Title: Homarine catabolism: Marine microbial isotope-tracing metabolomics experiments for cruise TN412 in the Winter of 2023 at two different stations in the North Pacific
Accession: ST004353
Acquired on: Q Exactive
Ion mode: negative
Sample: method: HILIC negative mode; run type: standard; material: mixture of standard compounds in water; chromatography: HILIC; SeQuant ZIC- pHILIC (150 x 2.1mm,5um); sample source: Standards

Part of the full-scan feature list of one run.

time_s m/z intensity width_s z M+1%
659 61.017 4.2e5 5 - -
660 90.970 5.6e5 9 - -
662 61.017 5.3e5 14 - -
664 91.029 8.3e5 15 - -
665 124.006 7.9e6 14 1 3
669 61.987 2.1e6 16 - -
672 94.979 4.6e6 487 - -
679 116.927 5.0e5 13 - -
687 61.987 1.9e6 33 - -
687 116.927 5.8e5 16 - -
688 139.960 1.1e6 9 - -
695 195.050 2.7e6 15 1 6
697 65.013 6.7e5 26 - -
697 68.013 5.8e5 15 - -
697 125.017 4.9e5 8 - -
698 132.056 9.0e5 38 - -
698 91.029 8.6e5 6 - -
698 145.051 5.6e5 14 1 11
698 120.056 4.5e5 20 1 6
700 125.017 4.7e5 5 - -
703 91.029 7.6e5 5 - -
705 80.964 4.2e5 31 - -
706 90.970 1.2e6 51 - -
708 116.927 5.2e5 15 - -
711 154.017 4.5e6 14 1 3
713 116.927 5.6e5 6 - -
714 91.029 7.8e5 6 - -
720 91.029 9.0e5 7 - -
724 662.102 7.1e5 15 1 32
724 146.045 6.9e5 12 1 6
725 132.056 6.8e5 51 - -
729 225.099 1.3e6 14 1 10
729 346.056 7.9e5 14 1 12
731 91.029 6.9e5 15 - -
732 80.964 5.2e5 73 - -
735 61.987 2.0e6 21 - -
738 188.056 5.9e6 11 1 7
740 61.987 1.7e6 4 - -
740 61.017 5.6e5 7 - -
742 91.029 7.0e5 8 - -
